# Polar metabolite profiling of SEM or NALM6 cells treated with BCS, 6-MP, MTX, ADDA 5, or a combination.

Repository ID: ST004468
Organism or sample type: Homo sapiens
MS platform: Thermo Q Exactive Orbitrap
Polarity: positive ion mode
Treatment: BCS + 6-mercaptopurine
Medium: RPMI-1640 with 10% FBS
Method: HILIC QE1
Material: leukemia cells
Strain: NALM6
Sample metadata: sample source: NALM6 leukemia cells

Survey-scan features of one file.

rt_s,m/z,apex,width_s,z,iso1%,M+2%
954,397.991,3.8e4,39,-,-,-
954,152.082,3.2e4,25,-,-,-
955,163.075,4.3e4,105,-,-,-
955,293.004,3.2e4,21,-,-,-
957,414.024,3.2e4,16,-,-,-
959,145.108,4.1e4,23,-,-,-
959,507.259,3.0e4,34,-,-,-
959,213.123,2.9e4,23,-,-,-
962,219.097,4.6e4,49,-,-,-
962,193.122,3.3e4,16,-,-,-
962,186.039,3.1e4,15,-,-,-
964,206.113,5.4e4,46,-,-,-
964,167.106,4.2e4,23,-,-,-
964,160.133,4.1e4,93,-,-,-
964,252.105,3.7e4,25,-,-,-
965,102.013,3.6e4,26,-,-,-
965,165.067,3.5e4,10,-,-,-
965,145.170,3.4e4,31,-,-,-
965,158.986,3.0e4,16,-,-,-
965,182.045,2.6e4,15,-,-,-
967,271.095,4.6e4,134,-,-,-
967,84.081,3.3e4,10,-,-,-
967,446.980,2.9e4,11,-,-,-
969,201.123,3.0e4,15,-,-,-
969,238.180,2.9e4,16,-,-,-
970,140.070,3.3e4,13,-,-,-
972,128.107,3.6e4,62,-,-,-
972,322.031,3.2e4,33,-,-,-
972,88.087,3.1e4,10,-,-,-
972,293.988,2.9e4,8,-,-,-
972,219.983,2.8e4,15,-,-,-
973,175.148,3.6e4,30,-,-,-
973,438.840,3.3e4,11,-,-,-
973,338.341,3.2e4,36,-,-,-
973,145.108,2.9e4,11,-,-,-
973,118.122,2.8e4,23,-,-,-
975,237.108,7.1e4,51,-,-,-
975,260.185,4.9e4,139,-,-,-
975,178.035,3.1e4,11,-,-,-
975,216.195,3.1e4,11,-,-,-
975,434.334,2.8e4,11,-,-,-
977,710.220,6.6e4,30,-,-,-
977,174.001,3.9e4,8,-,-,-
977,300.216,3.4e4,39,-,-,-
977,122.006,3.2e4,13,-,-,-
977,168.138,3.2e4,11,-,-,-
977,180.174,2.7e4,30,-,-,-
978,118.090,3.5e4,20,-,-,-
982,709.790,5.1e4,18,-,-,-
982,152.082,3.9e4,13,-,-,-
982,232.092,2.9e4,18,-,-,-
983,621.317,6.0e4,26,-,-,-
983,96.044,4.0e4,25,-,-,-
983,172.169,3.6e4,39,-,-,-
983,130.086,3.6e4,49,-,-,-
983,209.164,3.4e4,25,-,-,-
985,250.177,3.9e4,20,-,-,-
985,169.086,3.1e4,11,-,-,-
988,162.087,9.3e4,43,-,-,-
988,165.067,3.5e4,18,-,-,-
988,180.101,3.0e4,13,-,-,-
990,331.002,3.4e4,25,-,-,-
990,238.180,3.3e4,18,-,-,-
991,421.000,2.5e5,20,1,17,-
991,282.221,4.0e4,18,-,-,-
991,100.039,3.7e4,85,-,-,-
991,261.121,3.7e4,26,-,-,-
991,325.143,3.1e4,15,-,-,-
993,425.955,8.3e4,20,-,-,-
993,266.172,4.3e4,126,-,-,-
993,225.196,4.1e4,11,-,-,-
993,123.091,3.8e4,48,-,-,-
993,300.216,3.7e4,30,-,-,-
993,117.066,3.6e4,18,-,-,-
993,190.034,3.4e4,20,-,-,-
993,208.169,3.0e4,15,-,-,-
995,709.933,7.4e4,66,-,-,-
995,118.090,3.7e4,30,-,-,-
995,130.097,3.7e4,84,-,-,-
995,233.967,3.4e4,26,-,-,-
995,305.141,3.4e4,16,-,-,-
996,237.169,3.5e4,33,-,-,-
996,243.206,2.8e4,21,-,-,-
1000,201.123,3.3e4,18,-,-,-
1000,97.076,2.9e4,8,-,-,-
1001,119.081,2.4e5,57,-,-,-
1001,198.055,4.5e4,23,-,-,-
1001,100.075,3.9e4,48,-,-,-
1001,434.334,3.6e4,15,-,-,-
1001,295.211,3.1e4,15,-,-,-
1003,209.153,3.2e4,33,-,-,-
1003,219.982,2.9e4,16,-,-,-
1005,419.112,4.7e4,34,-,-,-
1005,126.066,4.2e4,59,-,-,-
1005,136.075,3.8e4,15,-,-,-
1006,118.050,3.9e4,34,-,-,-
1006,157.028,3.3e4,25,-,-,-
1006,115.086,2.6e4,13,-,-,-
1008,336.325,4.8e4,130,-,-,-
1008,122.006,4.1e4,16,-,-,-
1008,250.177,3.5e4,26,-,-,-
1008,122.060,3.1e4,10,-,-,-
1010,176.103,2.3e5,54,-,-,-
1010,621.443,6.1e4,41,-,-,-
1010,135.055,3.7e4,10,-,-,-
1010,236.164,3.6e4,46,-,-,-
1010,397.990,3.6e4,48,-,-,-
1011,168.946,4.1e4,26,-,-,-
1011,431.383,3.8e4,36,-,-,-
1011,375.902,3.7e4,25,-,-,-
1011,377.984,3.6e4,21,-,-,-
1011,222.112,3.5e4,26,-,-,-
1011,96.044,3.5e4,20,-,-,-
1011,168.029,3.5e4,23,-,-,-
1013,230.065,4.9e4,190,-,-,-
1013,448.232,4.2e4,57,-,-,-
1013,270.242,4.0e4,82,-,-,-
1014,177.087,2.5e5,38,-,-,-
1014,363.010,4.2e4,49,-,-,-
1014,421.335,3.9e4,67,-,-,-
1014,159.076,3.9e4,33,-,-,-
1014,175.180,3.9e4,43,-,-,-
1014,158.986,3.1e4,11,-,-,-
1016,301.089,4.1e4,44,-,-,-
1016,192.076,3.2e4,15,-,-,-
1016,396.162,3.0e4,23,-,-,-
1018,118.090,4.0e4,23,-,-,-
1018,448.362,3.8e4,15,-,-,-
1018,140.070,2.7e4,8,-,-,-
1019,214.143,4.5e4,82,-,-,-
1019,138.066,3.7e4,30,-,-,-
1019,166.086,3.4e4,8,-,-,-
1021,151.021,4.1e4,25,-,-,-
1021,168.138,4.0e4,11,-,-,-
1021,173.117,3.9e4,30,-,-,-
1021,354.152,3.7e4,33,-,-,-
1021,152.082,3.0e4,10,-,-,-
1024,182.117,3.5e4,31,-,-,-
1028,136.075,3.4e4,11,-,-,-
1029,221.055,4.8e4,80,-,-,-
1029,428.275,3.7e4,11,-,-,-
1031,187.180,3.9e4,18,-,-,-
1031,222.148,3.4e4,16,-,-,-
1031,160.133,3.3e4,31,-,-,-
1031,166.013,2.7e4,15,-,-,-
1032,124.041,4.3e4,43,-,-,-
1032,828.255,4.2e4,15,-,-,-
1032,352.971,3.7e4,10,-,-,-
1032,157.028,3.7e4,8,-,-,-
1032,171.040,3.5e4,16,-,-,-
1032,155.118,3.3e4,21,-,-,-
1034,226.159,3.2e4,11,-,-,-
1036,352.921,3.3e4,18,-,-,-
1037,252.144,3.7e4,26,-,-,-
1039,257.037,3.1e4,15,-,-,-
1042,151.021,3.3e4,7,-,-,-
